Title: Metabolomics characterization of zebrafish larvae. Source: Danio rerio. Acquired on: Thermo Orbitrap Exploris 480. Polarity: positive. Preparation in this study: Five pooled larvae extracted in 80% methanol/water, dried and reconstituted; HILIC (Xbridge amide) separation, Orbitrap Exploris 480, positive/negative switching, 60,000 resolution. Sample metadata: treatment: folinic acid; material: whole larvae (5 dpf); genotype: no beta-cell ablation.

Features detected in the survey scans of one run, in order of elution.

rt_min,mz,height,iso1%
2.68,156.077,7.9e4,-
2.69,327.098,6.2e5,30
2.69,198.185,3.1e5,-
2.69,852.560,2.8e5,46
2.69,347.315,2.6e5,23
2.69,450.270,2.4e5,-
2.69,240.144,2.2e5,-
2.69,601.519,2.1e5,-
2.69,279.170,1.9e5,-
2.69,356.264,1.9e5,-
2.69,100.287,1.8e5,-
2.69,209.154,1.7e5,-
2.69,613.640,1.6e5,-
2.69,223.117,1.5e5,-
2.69,832.544,1.4e5,64
2.69,180.174,1.4e5,-
2.69,540.199,1.3e5,-
2.69,861.547,1.3e5,-
2.69,317.196,1.2e5,-
2.69,811.034,1.1e5,-
2.69,391.342,9.6e4,-
2.69,195.123,9.4e4,-
2.69,834.717,8.1e4,-
2.69,100.399,8.1e4,-
2.70,364.342,4.5e5,-
2.70,284.170,2.9e5,-
2.70,92.950,2.2e5,-
2.70,862.560,2.2e5,47
2.70,877.073,1.5e5,-
2.70,266.173,1.2e5,-
2.70,400.291,1.2e5,-
2.70,342.212,1.0e5,-
2.72,169.043,6.0e5,-
2.72,575.717,3.0e5,87
2.72,328.197,2.4e5,-
2.72,620.411,2.3e5,-
2.72,561.376,2.1e5,58
2.72,235.133,1.0e5,-
2.72,612.636,8.3e4,-
2.72,227.164,7.7e4,-
2.73,619.743,5.8e5,75
2.73,386.117,5.5e5,19
2.73,272.132,4.5e5,-
2.73,319.140,4.2e5,-
2.73,590.392,4.0e5,92
2.73,806.694,3.5e5,-
2.73,788.657,3.1e5,-
2.73,614.643,2.5e5,-
2.73,269.086,2.4e5,-
2.73,372.223,2.4e5,-
2.73,888.647,2.4e5,59
2.73,575.504,2.3e5,30
2.73,526.244,2.3e5,-
2.73,408.369,2.3e5,-
2.73,863.636,2.1e5,-
2.73,191.081,2.0e5,-
2.73,285.199,1.6e5,-
2.73,898.587,1.5e5,83
2.73,609.401,1.4e5,71
2.73,452.395,1.2e5,-
2.73,334.311,1.1e5,-
2.73,242.175,1.0e5,-
2.73,602.522,1.0e5,-
2.73,444.316,1.0e5,-
2.73,620.746,9.7e4,-
2.73,344.073,9.5e4,-
2.73,353.187,9.2e4,-
2.73,376.233,9.2e4,-
2.73,613.519,8.4e4,-
2.74,301.212,2.9e5,-
2.74,416.251,2.0e5,-
2.74,237.170,1.2e5,-
2.74,442.327,1.1e5,-
2.74,297.217,9.5e4,-
2.75,329.189,6.2e5,26
2.75,605.068,3.7e5,115
2.75,767.564,1.7e5,-
2.75,800.617,1.5e5,45
2.75,394.099,1.4e5,-
2.75,210.185,1.4e5,-
2.75,436.254,1.3e5,-
2.75,792.578,1.3e5,-
2.75,890.574,1.3e5,-
2.75,503.207,1.2e5,-
2.75,411.126,1.2e5,-
2.75,303.289,9.0e4,-
2.75,294.101,8.2e4,-
2.75,117.102,8.2e4,-
2.75,320.316,7.9e4,-
2.76,651.535,7.1e5,-
2.76,193.143,6.8e5,12
2.76,87.625,5.1e5,-
2.76,634.418,4.7e5,95
2.76,649.094,4.4e5,117
2.76,188.082,3.2e5,-
2.76,577.519,3.1e5,-
2.76,862.632,3.0e5,-
2.76,300.290,2.3e5,-
2.76,87.736,2.2e5,-
2.76,478.310,2.1e5,31
2.76,210.170,2.1e5,-
2.76,297.036,1.7e5,-
2.76,334.204,1.7e5,-
2.76,796.512,1.5e5,49
2.76,460.275,1.4e5,-
2.76,201.112,1.4e5,-
2.76,93.062,1.3e5,-
2.76,492.326,1.2e5,-
2.76,631.414,1.2e5,72
2.76,256.191,1.0e5,-
2.76,274.165,8.5e4,-
2.76,229.191,8.2e4,-
2.77,159.113,5.3e5,-
2.77,259.154,5.2e5,-
2.77,663.769,5.1e5,86
2.77,146.980,4.3e5,-
2.77,750.471,4.2e5,50
2.77,174.149,3.9e5,-
2.77,416.155,2.7e5,-
2.77,215.128,2.5e5,-
2.77,388.227,2.3e5,-
2.77,307.071,2.2e5,-
2.77,472.281,2.1e5,33
2.77,294.155,2.1e5,-
2.77,294.191,2.1e5,-
2.77,186.112,1.9e5,-
2.77,277.165,1.7e5,-
2.77,313.085,1.7e5,-
2.77,218.139,1.6e5,-
2.77,219.113,1.4e5,-
2.77,808.545,1.3e5,-
2.77,281.196,1.2e5,-
2.77,149.023,9.8e4,-
2.77,496.421,9.8e4,-
2.77,190.090,9.7e4,-
2.77,156.138,9.6e4,-
2.77,504.302,8.7e4,-
2.77,338.217,8.4e4,-
2.77,298.222,8.1e4,-
2.78,678.444,3.7e5,127
2.78,675.441,2.4e5,62
2.78,556.255,1.9e5,-
2.78,724.454,1.9e5,44
2.78,653.427,1.7e5,84
2.78,850.518,1.5e5,50
2.78,596.128,1.0e5,-
2.78,184.170,9.7e4,-
2.78,319.005,7.6e4,-
2.79,693.120,4.8e5,93
2.79,652.539,3.4e5,37
2.79,302.171,2.8e5,-
2.79,816.642,2.5e5,-
2.79,260.149,2.1e5,-
2.79,697.454,2.1e5,74
2.79,342.249,1.9e5,-
2.79,546.612,1.8e5,35
2.79,225.112,1.6e5,-
2.79,348.126,1.6e5,-
2.79,305.153,1.5e5,-
2.79,514.283,1.3e5,-
2.79,531.310,1.3e5,-
2.79,535.606,1.3e5,-
2.79,864.645,1.2e5,-
2.79,552.294,1.2e5,-
2.79,722.438,1.2e5,-
2.79,535.355,1.2e5,-
2.79,812.541,1.1e5,-
2.79,578.523,1.1e5,-
2.79,313.075,1.0e5,-
2.79,708.422,9.9e4,-
2.79,281.085,7.7e4,-
2.81,296.170,3.9e5,16
2.81,366.202,3.9e5,-
2.81,309.052,3.7e5,-
2.81,707.795,3.4e5,101
2.81,876.537,3.2e5,56
2.81,222.070,3.1e5,-
2.81,719.467,2.7e5,83
2.81,428.312,2.7e5,-
2.81,557.619,2.7e5,-
2.81,568.375,2.6e5,54
2.81,285.221,2.5e5,-
2.81,722.472,2.3e5,137
2.81,568.625,2.2e5,-
2.81,820.476,2.2e5,38
2.81,557.870,2.1e5,-
2.81,737.146,1.9e5,113
2.81,247.111,1.9e5,-
2.81,245.059,1.7e5,-
2.81,448.190,1.5e5,-
2.81,546.863,1.4e5,148
2.81,565.139,1.3e5,-
2.81,756.480,1.2e5,-
2.81,208.133,1.1e5,-
2.81,366.137,9.8e4,-
2.81,514.322,8.5e4,-
2.81,430.301,8.1e4,-
2.82,108.056,3.2e5,-
2.82,752.487,2.3e5,-
2.82,557.368,1.8e5,-
2.82,751.821,1.5e5,70
2.82,447.183,8.8e4,-
2.82,254.160,8.2e4,-
2.83,272.259,6.6e5,19
2.83,763.493,2.3e5,77
2.83,741.480,2.1e5,85
2.83,239.103,2.0e5,-
2.83,579.632,2.0e5,-
2.83,590.639,1.8e5,-
2.83,245.138,1.7e5,-
2.83,579.381,1.5e5,92
2.83,262.165,9.5e4,-
2.83,397.110,8.8e4,-
2.83,726.469,8.7e4,-
2.83,780.482,8.6e4,-
2.83,298.186,7.8e4,-
2.84,257.092,7.4e5,-
2.84,216.159,7.0e5,-
2.84,314.132,5.3e5,-
2.84,200.164,4.6e5,-
2.84,315.174,4.4e5,22
2.84,324.138,4.1e5,-
2.84,536.252,3.7e5,26
2.84,298.101,2.4e5,-
2.84,785.507,2.2e5,69
2.84,801.684,2.0e5,47
2.84,601.645,2.0e5,-
2.84,288.180,1.9e5,-
2.84,466.410,1.8e5,-
2.84,316.129,1.8e5,-
2.84,209.138,1.8e5,-
2.84,590.890,1.7e5,-
2.84,814.525,1.6e5,-
2.84,333.173,1.6e5,-
2.84,807.519,1.4e5,-
2.84,676.452,1.3e5,-
2.84,612.902,1.3e5,-
2.84,226.165,1.2e5,-
2.84,204.123,1.2e5,-
2.84,702.471,1.1e5,-
2.84,316.112,9.5e4,-
2.84,811.669,8.6e4,-
2.84,398.275,8.6e4,-
2.84,207.102,8.2e4,-
2.85,596.335,7.6e5,45
2.85,422.384,3.7e5,-
2.85,580.148,3.1e5,-
2.85,270.191,2.5e5,-
2.85,313.148,2.5e5,-
2.85,286.102,2.4e5,-
2.85,379.300,2.3e5,-
2.85,759.638,2.1e5,-
2.85,314.217,1.7e5,-
2.85,172.097,1.4e5,-
2.85,148.039,1.4e5,-
2.85,253.165,1.3e5,-
2.85,601.395,1.3e5,90
2.85,268.089,1.2e5,-
2.85,612.652,1.1e5,-
2.85,510.437,1.1e5,-
2.86,378.358,6.9e5,22
2.86,160.133,6.5e5,-
2.86,887.562,4.9e5,-
2.86,522.237,4.7e5,27
2.86,361.331,4.7e5,25
2.86,480.278,4.1e5,32
2.86,358.140,3.2e5,-
2.86,500.374,2.7e5,-
2.86,741.591,2.4e5,-
2.86,361.106,2.1e5,-
2.86,622.406,2.0e5,-
2.86,223.154,1.9e5,-
2.86,358.244,1.9e5,-
2.86,529.364,1.9e5,-
2.86,636.423,1.8e5,-
2.86,414.297,1.7e5,-
2.86,258.170,1.6e5,-
2.86,358.111,1.5e5,-
2.86,405.357,1.5e5,-
2.86,432.249,1.4e5,-
2.86,340.233,1.3e5,-
2.86,175.086,1.2e5,-
2.86,221.092,1.2e5,-
2.86,384.259,1.0e5,-
2.86,648.424,8.9e4,-
2.87,474.357,6.2e5,-
2.87,433.167,5.4e5,-
2.87,377.157,4.9e5,-
2.87,278.088,4.5e5,-
2.87,434.174,4.5e5,-
2.87,179.078,2.3e5,-
2.87,606.376,2.2e5,-
2.87,489.369,2.2e5,-
2.87,402.269,1.7e5,-
2.87,620.391,1.7e5,-
2.87,594.377,1.6e5,-
2.87,267.180,1.5e5,-
2.87,315.135,1.5e5,-
2.87,481.365,1.4e5,-
2.87,328.233,1.4e5,-
2.87,399.358,1.3e5,-
2.87,490.320,9.9e4,-
2.87,284.207,8.1e4,-
2.88,433.306,7.7e5,-
2.88,184.073,6.4e5,-
2.88,372.311,5.6e5,-
2.88,580.361,5.1e5,34
2.88,385.274,4.2e5,-
2.88,457.364,4.0e5,-
2.88,556.302,4.0e5,-
2.88,483.380,3.6e5,-
2.88,448.343,3.5e5,-
2.88,371.327,3.3e5,-
2.88,413.338,3.3e5,-
2.88,308.070,3.3e5,-
2.88,446.260,3.3e5,-
2.88,422.327,2.8e5,-
2.88,396.311,2.7e5,-
2.88,142.087,2.6e5,-
2.88,528.272,2.6e5,-
2.88,601.333,2.5e5,-
2.88,680.386,2.3e5,-
2.88,666.434,2.2e5,-
2.88,524.335,2.2e5,-
2.88,584.334,2.2e5,-
2.88,386.327,2.0e5,-
2.88,480.309,2.0e5,-
2.88,480.344,1.9e5,-
2.88,636.359,1.8e5,-
2.88,243.059,1.8e5,-
2.88,465.369,1.5e5,-
2.88,558.319,1.5e5,-
2.88,676.421,1.3e5,-
2.88,100.076,1.3e5,-
2.88,548.332,1.3e5,-
2.88,416.254,1.0e5,-
2.90,516.309,7.3e5,25
2.90,482.324,7.3e5,-
2.90,447.146,7.1e5,-
2.90,603.293,6.9e5,26
2.90,621.303,6.0e5,29
2.90,839.560,5.1e5,-
2.90,358.295,4.7e5,-
2.90,370.295,4.7e5,-
2.90,361.274,4.7e5,34
2.90,508.341,4.3e5,-
2.90,461.113,4.2e5,-
2.90,556.339,4.2e5,45
2.90,546.355,4.2e5,40
2.90,417.279,4.1e5,-
2.90,489.096,4.1e5,-
2.90,268.118,4.0e5,-
2.90,402.233,3.6e5,-
2.90,445.106,3.6e5,-
2.90,273.181,3.5e5,-
2.90,627.293,3.4e5,-
2.90,358.207,3.3e5,-
2.90,492.309,3.3e5,-
2.90,240.232,3.2e5,-
2.90,478.293,3.2e5,-
2.90,256.090,2.9e5,-
2.90,392.280,2.9e5,-
2.90,454.293,2.9e5,-
2.90,360.363,2.8e5,-
2.90,356.280,2.7e5,-
2.90,524.299,2.7e5,-
2.90,645.303,2.7e5,-
2.90,638.331,2.6e5,-
2.90,721.587,2.6e5,-
2.90,566.325,2.6e5,-
2.90,366.264,2.5e5,-
2.90,583.324,2.5e5,-
2.90,437.338,2.4e5,-
2.90,490.287,2.4e5,-
2.90,420.311,2.4e5,-
2.90,387.321,2.4e5,-
2.90,462.321,2.3e5,-
2.90,502.293,2.3e5,-
2.90,344.280,2.1e5,-
2.90,636.388,2.1e5,-
2.90,448.036,2.1e5,-
2.90,662.330,2.0e5,-
2.90,508.222,2.0e5,-
2.90,573.302,2.0e5,-
2.90,506.325,1.9e5,-
2.90,510.356,1.9e5,-
2.90,397.311,1.8e5,-
2.90,196.097,1.7e5,-
2.90,304.300,1.7e5,-
2.90,313.274,1.7e5,-
2.90,436.306,1.6e5,-
2.90,232.191,1.6e5,-
2.90,410.290,1.6e5,-
2.90,597.304,1.6e5,-
2.90,339.289,1.5e5,-
2.90,368.279,1.4e5,-
2.90,622.370,1.4e5,-
2.90,316.248,1.3e5,-
2.90,176.074,1.3e5,-
2.90,235.118,1.3e5,-
